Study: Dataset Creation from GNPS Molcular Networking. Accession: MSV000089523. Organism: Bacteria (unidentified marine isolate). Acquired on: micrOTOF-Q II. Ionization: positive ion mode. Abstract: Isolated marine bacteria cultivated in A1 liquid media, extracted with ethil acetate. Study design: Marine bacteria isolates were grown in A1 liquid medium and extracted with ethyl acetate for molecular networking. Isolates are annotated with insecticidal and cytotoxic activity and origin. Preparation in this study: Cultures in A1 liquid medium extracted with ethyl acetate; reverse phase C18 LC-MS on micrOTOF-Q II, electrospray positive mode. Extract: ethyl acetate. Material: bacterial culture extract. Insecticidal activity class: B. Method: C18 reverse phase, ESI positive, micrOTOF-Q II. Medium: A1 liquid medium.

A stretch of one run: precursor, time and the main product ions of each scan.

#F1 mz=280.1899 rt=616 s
280.1868 / 100
130.0668 / 12
111.0459 / 11
91.0486 / 10
120.0514 / 9
121.0616 / 8
264.0878 / 8
117.0592 / 8
105.0658 / 8
254.1258 / 7
103.0524 / 6
99.0351 / 5
98.0892 / 5
118.0336 / 5
264.1772 / 5
92.0426 / 5
118.0946 / 5
115.0638 / 5
125.0675 / 4
262.1855 / 4
155.0467 / 4
141.0707 / 4
142.0653 / 4
95.0477 / 4
131.0804 / 3
263.2074 / 3
263.0409 / 3
265.0733 / 3
116.0528 / 3
109.0947 / 3
185.0737 / 3
102.0530 / 2
260.1998 / 2
132.0653 / 2
278.1648 / 2

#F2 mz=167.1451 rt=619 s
107.0821 / 100
108.0768 / 60
105.0750 / 47
97.0658 / 40
95.0422 / 29
125.0875 / 27
111.0845 / 26
126.0493 / 26
110.1134 / 23
123.1063 / 23
115.0532 / 22
96.0653 / 22
93.0613 / 8

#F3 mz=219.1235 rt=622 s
142.0898 / 100
102.0336 / 99
103.0501 / 88
149.0732 / 31
115.0630 / 25
111.0793 / 24
131.0631 / 22
120.0434 / 21
132.0499 / 20
104.0418 / 20
115.0329 / 18
100.0723 / 18
114.0275 / 17
119.0582 / 13
143.1207 / 13
144.1419 / 13
95.0545 / 12
147.0500 / 12
105.0301 / 10
159.0593 / 10
93.0400 / 10
116.0222 / 10
107.0796 / 10
113.9784 / 9
168.1379 / 9
144.9967 / 9
109.0266 / 8
151.0664 / 8
148.1156 / 7
114.0844 / 7
98.0664 / 7
160.0597 / 6
102.9279 / 5
188.0694 / 5
113.9202 / 5

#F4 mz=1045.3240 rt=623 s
883.2617 / 100
884.2659 / 44
479.1746 / 28
690.2248 / 20
378.1284 / 19
536.1981 / 16
885.2659 / 16
672.2180 / 14
295.0910 / 11
480.1761 / 9
691.2290 / 8
747.2430 / 6
461.1676 / 5
379.1319 / 5
453.1628 / 5
673.2189 / 5
554.2136 / 5
537.1995 / 4
137.0220 / 4

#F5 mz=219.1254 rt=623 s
102.0356 / 100
103.0485 / 65
132.0434 / 62
149.0723 / 50
131.0576 / 32
142.0804 / 26
143.1034 / 23
141.0747 / 19
101.0694 / 17
114.0953 / 16
120.0446 / 16
119.0708 / 15
97.0600 / 15
105.0287 / 14
148.0701 / 10
104.0538 / 9
115.8988 / 9

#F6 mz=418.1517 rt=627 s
120.0436 / 100
106.0273 / 25
347.1363 / 20
137.0200 / 14
264.0925 / 12
92.0463 / 9
295.0955 / 8
135.0542 / 5
378.1247 / 5
121.0506 / 5
107.0805 / 4
365.1438 / 4
401.2347 / 4
416.3410 / 4

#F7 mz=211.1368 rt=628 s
91.0513 / 100
133.0986 / 78
93.0665 / 75
95.0782 / 66
97.0609 / 59
125.0588 / 43
115.0527 / 42
107.0776 / 34
99.0796 / 31
111.0696 / 28
109.1026 / 27
121.0876 / 26
98.0585 / 24
113.0551 / 22
106.0663 / 22
147.1138 / 21
130.0637 / 17
96.0742 / 16
105.0558 / 16
87.0366 / 14
128.0689 / 14
140.0614 / 13
135.1207 / 13
154.0591 / 13
193.0677 / 12
92.0566 / 11
134.0525 / 10
149.1270 / 10
108.0777 / 10
138.1233 / 9
123.0857 / 7
131.0838 / 7
113.9520 / 7
173.2144 / 5
114.0858 / 4
171.7871 / 4

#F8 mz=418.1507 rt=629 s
120.0432 / 100
106.0284 / 16
137.0233 / 16
347.1313 / 11
121.0460 / 9
264.0985 / 7
295.0871 / 5
378.1271 / 5
135.0539 / 5
92.0450 / 5
416.3225 / 4
365.1415 / 4

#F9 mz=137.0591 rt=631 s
91.0476 / 100
120.0414 / 81
92.0446 / 42
121.0467 / 19

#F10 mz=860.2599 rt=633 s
311.0542 / 100
356.0487 / 97
310.0483 / 92
357.0941 / 81
516.1594 / 81
281.0211 / 79
370.1353 / 66
719.1401 / 66
162.0427 / 65
843.2555 / 65
264.0895 / 64
521.0955 / 64
349.0860 / 60
510.1476 / 59
367.0784 / 58
336.1327 / 54
495.1025 / 54
383.1024 / 53
496.1089 / 53
560.4053 / 52
483.1141 / 51
298.0521 / 50
299.0684 / 50
347.0601 / 49
382.0804 / 49
531.1313 / 49
340.0942 / 48
282.0344 / 47
683.3947 / 47
258.0498 / 45
339.0771 / 45
354.0860 / 45
412.1023 / 45
357.2107 / 43
466.2044 / 43
522.1554 / 43

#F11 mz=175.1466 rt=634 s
103.0545 / 100
130.0591 / 85
102.0402 / 66
91.0485 / 57
119.0879 / 49
121.1255 / 37
105.0580 / 35
128.0605 / 35
118.0583 / 32
95.0810 / 31
108.0892 / 30
104.0497 / 27
93.9038 / 7
129.9823 / 7

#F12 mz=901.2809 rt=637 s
710.2455 / 100
709.2409 / 89
560.3882 / 69
561.3890 / 48
885.2712 / 36
708.2272 / 35
378.1322 / 26
555.1578 / 21
379.1532 / 20
884.2529 / 18
295.1146 / 14
453.1789 / 14
663.2867 / 11
268.1253 / 10
317.1514 / 10
185.0880 / 10
351.1554 / 10
673.2308 / 10
860.2299 / 10
503.2230 / 10
331.0745 / 9
373.1008 / 9
621.1596 / 9
277.0818 / 9
455.1729 / 9
591.1913 / 9
259.0854 / 9
350.1319 / 9
354.2404 / 9
388.1857 / 9
405.1859 / 9
446.1400 / 9
561.1100 / 9
762.1340 / 8
166.0412 / 8
499.2132 / 8

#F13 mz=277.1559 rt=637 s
95.0809 / 100
120.0421 / 52
96.0835 / 17
130.0614 / 15
144.0730 / 11
116.0455 / 9
117.0620 / 8
146.0371 / 8
91.0484 / 8
115.0541 / 8
118.0614 / 7
260.1324 / 7
105.0595 / 6
104.0474 / 6
90.0303 / 5
106.0637 / 5
145.0516 / 5
138.0525 / 4

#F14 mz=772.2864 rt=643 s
596.2107 / 100
580.1870 / 97
578.2150 / 58
579.2264 / 46
120.0521 / 43
581.1829 / 37
561.2314 / 31
597.2183 / 30
462.1966 / 28
259.0828 / 23
373.1141 / 23
562.1850 / 23
379.1047 / 22
485.1994 / 22
530.2195 / 22
637.2999 / 22
529.1921 / 21
552.2153 / 20
342.1311 / 18
384.1348 / 18
437.2016 / 17
381.2132 / 16
112.0741 / 16
375.1387 / 16
343.1329 / 16
429.2121 / 16
673.2694 / 15
532.1964 / 15
428.2680 / 15
438.1196 / 15
530.1024 / 15
551.1122 / 15
563.1684 / 15
268.1204 / 14
419.3160 / 14
427.2870 / 14

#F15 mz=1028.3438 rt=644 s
866.2811 / 100
867.2854 / 50
479.1739 / 27
868.2849 / 14
120.0425 / 14
1028.3291 / 14
378.1271 / 13
655.2308 / 10
462.1949 / 7
673.2283 / 7
672.2089 / 7
480.1784 / 6
536.2001 / 6
690.2313 / 5
519.2142 / 5
730.2667 / 4

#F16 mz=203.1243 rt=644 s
120.0427 / 100
104.0463 / 41
116.0453 / 30
92.0257 / 28
131.0560 / 11
119.0478 / 10
107.0792 / 10
161.0675 / 9
118.0507 / 9
160.0502 / 9
132.0668 / 7
89.0365 / 7
105.0523 / 6
144.0377 / 6
117.0551 / 6
100.0699 / 6
134.0523 / 6
137.0418 / 5
91.0502 / 5
114.0906 / 5
115.0523 / 5
95.0836 / 4
106.0600 / 4
162.0626 / 4

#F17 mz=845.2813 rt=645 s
288.0915 / 100
560.4001 / 63
289.1044 / 43
653.2357 / 40
264.0941 / 29
652.2341 / 28
561.4048 / 26
655.2014 / 24
684.2449 / 23
634.2202 / 23
282.0909 / 22
473.1801 / 22
137.0302 / 21
307.1001 / 21
371.1221 / 19
654.2399 / 19
306.1010 / 17
562.3786 / 17
343.1421 / 17
372.1339 / 14
286.1312 / 13
458.1025 / 13
243.1156 / 13
481.2022 / 13
601.1801 / 13
260.0883 / 12
446.1866 / 12
457.1177 / 12
61.0641 / 11
447.1470 / 11
464.3384 / 11
468.9422 / 11
364.0957 / 11
389.1263 / 11
584.1069 / 11
378.1917 / 11

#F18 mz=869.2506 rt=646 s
560.3903 / 100
678.2266 / 37
677.2089 / 32
561.3835 / 26
483.1531 / 23
296.0873 / 21
295.0744 / 20
676.2098 / 18
329.2303 / 16
579.0816 / 16
807.8281 / 15
120.0349 / 14
365.0976 / 14
329.1208 / 14
524.1074 / 13
364.1160 / 13
484.1925 / 13
517.5736 / 13
660.1829 / 12
511.1502 / 12
307.8221 / 12
590.6126 / 12
327.0678 / 12
570.2819 / 12
272.0419 / 11
585.1633 / 11
344.0839 / 10
869.2604 / 10
311.1388 / 10
500.1332 / 10
610.3491 / 10
379.2134 / 10
617.2719 / 10
264.0872 / 9
328.1109 / 9
391.2677 / 9

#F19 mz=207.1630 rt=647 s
130.1203 / 100
107.0617 / 38
131.1206 / 37
130.0579 / 35
107.9904 / 24
100.0770 / 20
122.0414 / 20
172.0692 / 19
103.0609 / 18
145.0798 / 18
115.0607 / 17
111.0970 / 14
121.0457 / 11
128.1164 / 11
117.0702 / 8
105.0129 / 6
107.9323 / 6
105.9288 / 5

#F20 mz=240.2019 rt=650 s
95.0817 / 100
97.0594 / 85
107.0831 / 70
91.0506 / 64
121.0964 / 50
93.0615 / 44
105.0687 / 43
111.0792 / 34
115.0513 / 32
119.0814 / 28
109.0929 / 27
113.0618 / 24
104.0438 / 14
106.0665 / 14
116.0560 / 13
149.1012 / 13
181.1448 / 10
154.0700 / 9
114.0811 / 9
120.0392 / 9
139.1108 / 9
92.0425 / 8
108.0949 / 8
133.0816 / 8
110.1362 / 8
123.0786 / 8
127.0689 / 8
146.0255 / 8
122.0754 / 7
130.1310 / 7
120.0873 / 7
205.1615 / 7
101.0638 / 7
125.0541 / 7
131.0862 / 7
197.1379 / 7

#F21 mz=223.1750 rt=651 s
91.0535 / 100
107.0529 / 79
134.0553 / 70
94.0630 / 66
109.0752 / 58
95.0833 / 47
103.0529 / 46
93.0688 / 43
149.1093 / 43
102.0955 / 41
108.1079 / 41
119.1088 / 37
125.0893 / 36
97.0526 / 34
133.0789 / 33
144.0461 / 27
151.0947 / 27
105.0606 / 25
115.0555 / 25
160.0699 / 25
136.1010 / 25
120.0314 / 22
96.0846 / 19
137.1023 / 17

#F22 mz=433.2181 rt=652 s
109.0282 / 100
97.0297 / 74
431.3358 / 42
229.1556 / 31
127.0579 / 30
130.0845 / 26
137.0254 / 20
99.0413 / 19
116.0657 / 19
105.0643 / 19
387.1351 / 19
305.1191 / 16
417.1281 / 16
296.0750 / 16
311.1116 / 16
386.1113 / 15
416.1392 / 14
344.1171 / 14
95.0835 / 14
298.0868 / 14
415.1696 / 13
431.1788 / 13
101.0347 / 12
120.0485 / 12
155.0928 / 12
382.0972 / 12
372.0679 / 12
372.2044 / 12
416.2560 / 11
324.1553 / 11
115.0374 / 11
104.0600 / 11
275.0920 / 11
277.0973 / 11
287.1685 / 11
340.0054 / 11

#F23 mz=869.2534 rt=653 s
677.2125 / 100
678.2079 / 68
676.2109 / 40
679.2112 / 16
659.2017 / 12
295.0974 / 10
734.2333 / 10
658.1961 / 10
296.0890 / 9
660.1900 / 8
735.2332 / 8
466.1648 / 7
311.1359 / 7
378.1240 / 7
379.1288 / 6
137.0310 / 6
447.1447 / 5
483.1740 / 5
484.1690 / 5
465.1531 / 4
303.1309 / 4
365.1167 / 4

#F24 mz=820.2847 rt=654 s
628.2367 / 100
660.2311 / 93
627.2357 / 76
105.0296 / 75
659.2385 / 65
264.0972 / 58
610.2335 / 50
265.0921 / 48
560.3901 / 41
609.2150 / 35
641.2235 / 34
347.1316 / 30
431.1576 / 29
263.1003 / 27
630.2450 / 26
422.1453 / 25
303.1197 / 24
268.1289 / 23
629.2568 / 23
180.0770 / 22
561.3911 / 22
642.2435 / 21
366.2281 / 21
383.1575 / 20
266.1022 / 20
684.2798 / 20
521.2057 / 19
295.0713 / 19
328.1313 / 19
307.0647 / 19
346.1234 / 19
137.0338 / 18
595.1943 / 18
350.0251 / 17
364.1346 / 17
301.1241 / 16

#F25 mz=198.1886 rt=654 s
95.0805 / 100
123.1077 / 84
147.1151 / 68
91.0533 / 63
107.0813 / 54
105.0716 / 52
97.0789 / 26
93.0675 / 25
99.0796 / 25
119.0865 / 22
169.0752 / 21
111.0794 / 17
141.0870 / 16
90.8599 / 14
121.0710 / 13
143.1779 / 12
120.0729 / 6

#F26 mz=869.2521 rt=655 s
677.2108 / 100
678.2123 / 67
676.2095 / 39
659.2008 / 20
679.2141 / 14
465.1573 / 14
295.0919 / 13
734.2238 / 13
137.0208 / 13
466.1607 / 9
658.1895 / 9
660.1986 / 9
484.1687 / 9
296.0940 / 7
378.1229 / 7
735.2376 / 7
365.1192 / 6
467.1577 / 5
379.1317 / 5
329.1485 / 4
281.0747 / 4
440.1425 / 4

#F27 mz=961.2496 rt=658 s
769.2055 / 100
770.2011 / 54
768.2027 / 34
373.0659 / 30
295.0875 / 22
456.1067 / 14
771.2010 / 14
374.0806 / 13
961.2448 / 11
691.2147 / 11
453.1565 / 10
457.1126 / 10
557.1472 / 9
375.0676 / 9
751.1985 / 9
137.0206 / 9
378.1305 / 8
458.1060 / 8
558.1609 / 7
159.0783 / 6
536.1950 / 5
559.1387 / 5
479.1675 / 5
690.2098 / 4
343.1650 / 4
750.1904 / 4
537.2089 / 4
474.1249 / 4

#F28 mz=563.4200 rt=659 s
560.3925 / 100
561.3950 / 99
98.0935 / 21
400.3504 / 6

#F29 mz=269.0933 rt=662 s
269.0911 / 100
254.0699 / 12
137.0448 / 4
197.0821 / 3
255.0802 / 2
120.0436 / 2
91.0499 / 2
253.0992 / 2
92.0277 / 2
105.0703 / 1
119.0354 / 1
153.0564 / 1
107.0713 / 1
121.0785 / 1
132.0377 / 1
133.0467 / 1
169.0728 / 1
150.0519 / 1
95.0783 / 1
130.0359 / 1
225.0738 / 1
96.0630 / 1
153.1217 / 1
251.1682 / 1
125.0698 / 1
182.0755 / 1
252.2084 / 1
146.0549 / 1
148.0929 / 1
97.0572 / 1
122.0835 / 1
134.0207 / 1
249.1695 / 1
99.0436 / 1
135.1162 / 1
109.1020 / 1

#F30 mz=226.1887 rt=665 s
100.0755 / 100
107.0756 / 86
133.0652 / 49
95.0770 / 44
120.0686 / 39
102.0421 / 28
97.0770 / 26
137.0380 / 26
111.0773 / 23
164.0465 / 22
196.1471 / 22
115.0501 / 21
119.0771 / 21
181.1620 / 20
108.0879 / 20
118.0791 / 19
154.1217 / 17
111.9400 / 16
126.0888 / 16
110.0534 / 12
123.1107 / 12
136.8560 / 11
114.1115 / 7

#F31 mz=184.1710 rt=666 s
140.0458 / 100
115.0510 / 54
103.0604 / 46
114.0407 / 39
107.0824 / 38
141.0461 / 37
95.0790 / 34
109.0571 / 34
113.0332 / 31
91.0530 / 30
100.0738 / 28
93.0663 / 27
102.0871 / 27
158.0515 / 27
117.0547 / 19
92.0509 / 17
112.0853 / 17
96.0704 / 13
114.9624 / 13
125.0010 / 12
106.0480 / 7

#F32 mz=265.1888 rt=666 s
265.1905 / 100
91.0497 / 24
103.0551 / 12
132.0452 / 10
112.0668 / 9
130.0640 / 9
92.0487 / 9
123.0375 / 9
263.1444 / 8
105.0278 / 8
115.0706 / 7
120.0372 / 7
136.0768 / 6
118.9175 / 6
90.9726 / 5

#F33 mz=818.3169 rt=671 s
818.3074 / 100
120.0419 / 72
643.2491 / 37
624.2397 / 23
642.2421 / 15
625.2433 / 15
264.1003 / 13
121.0469 / 8
347.1421 / 7
627.2335 / 6
644.2542 / 6
265.0911 / 6
626.2430 / 5
416.1146 / 5
448.1787 / 5
415.1417 / 5
354.2571 / 5
406.2959 / 5
659.2345 / 5
405.1577 / 4
638.2287 / 4
414.1280 / 4
348.1451 / 4
263.0921 / 4
412.3184 / 4
641.2175 / 4
330.0617 / 4
295.0815 / 4
609.2281 / 4
660.2311 / 3
159.0862 / 3
279.1123 / 3
396.2155 / 3
308.1106 / 3
422.1547 / 3
450.1973 / 3

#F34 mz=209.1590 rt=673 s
91.0504 / 100
95.0819 / 88
107.0847 / 83
93.0649 / 60
109.0974 / 57
146.0603 / 56
105.0618 / 46
117.0596 / 31
135.0814 / 26
115.0525 / 22
121.0983 / 21
96.0852 / 18
119.0805 / 18
118.0641 / 16
131.0820 / 13
108.0859 / 12
103.0429 / 11
149.1262 / 10
130.1209 / 9
116.0633 / 8
106.0770 / 7
110.0999 / 7
147.0627 / 6
128.0585 / 6
140.0416 / 5
101.0338 / 4
92.0197 / 4
142.0683 / 4
97.0607 / 4

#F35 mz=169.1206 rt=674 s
107.0850 / 100
91.0503 / 52
110.0987 / 34
97.0616 / 33
105.0742 / 33
96.0553 / 32
115.0636 / 30
108.0881 / 28
109.1059 / 28
123.1132 / 23
103.0522 / 22
106.0727 / 19
123.8709 / 5

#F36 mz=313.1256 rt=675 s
263.1998 / 100
280.2280 / 66
297.2513 / 30
277.2119 / 19
105.0653 / 18
294.2326 / 12
95.0832 / 9
278.2076 / 9
279.2254 / 7
103.0502 / 7
109.1010 / 7
311.1333 / 7
259.1959 / 6
297.1115 / 6
119.0862 / 6
91.0486 / 6
97.0658 / 5
295.2475 / 5
276.2035 / 5
142.0508 / 4

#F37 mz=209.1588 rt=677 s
95.0817 / 100
91.0505 / 54
107.0864 / 51
93.0654 / 40
146.0591 / 38
109.0981 / 25
105.0660 / 23
130.1187 / 14
117.0593 / 14
115.0530 / 14
119.0839 / 14
104.0503 / 12
103.0564 / 10
149.1225 / 10
96.0797 / 8
133.1003 / 8
119.0377 / 7
92.0486 / 6
121.0959 / 6
135.1249 / 6
131.0906 / 5
142.0634 / 5
164.0933 / 5
100.0801 / 4
129.0601 / 4
122.0581 / 4

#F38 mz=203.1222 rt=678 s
120.0424 / 100
104.0463 / 49
119.0351 / 32
92.0332 / 24
131.0571 / 18
137.0395 / 14
203.1190 / 14
118.0515 / 13
107.0850 / 9
105.0587 / 6
130.0529 / 6
111.0788 / 6
97.0609 / 6
121.0650 / 6
100.0766 / 6
90.0348 / 6
145.0354 / 5
116.0470 / 5
160.0575 / 5
93.0269 / 5
142.1224 / 4
144.0430 / 4

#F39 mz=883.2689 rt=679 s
691.2275 / 100
692.2296 / 84
690.2280 / 34
295.0900 / 21
693.2263 / 17
379.1329 / 17
590.1707 / 16
378.1349 / 16
296.0936 / 12
673.2145 / 11
480.1694 / 11
137.0202 / 10
591.1929 / 9
380.1362 / 9
589.1729 / 8
297.1020 / 6
571.1649 / 6
749.2720 / 6
479.1766 / 5
481.1753 / 5
396.1504 / 5
269.1154 / 5
674.2084 / 5
748.2365 / 5
497.1920 / 5
499.2116 / 5
415.1482 / 5
498.1863 / 5
608.1917 / 5
414.1462 / 4

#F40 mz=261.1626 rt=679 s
103.0504 / 100
120.0777 / 79
95.0807 / 73
105.0696 / 68
91.0490 / 55
109.1058 / 27
115.0480 / 23
107.0884 / 22
93.0648 / 21
113.0396 / 20
114.0890 / 19
104.0533 / 18
121.0778 / 18
106.0733 / 14
117.0680 / 12
102.0429 / 12
135.0831 / 11
151.1139 / 10
119.0857 / 9
118.0626 / 9
110.0996 / 8
97.0914 / 7
99.0320 / 6
209.1461 / 6
132.0762 / 6
128.0581 / 6
123.0726 / 6
191.1512 / 6
259.1296 / 5
96.0854 / 5
130.1501 / 5
153.1016 / 5
110.0501 / 5
124.1312 / 5
139.1104 / 5
116.0668 / 5
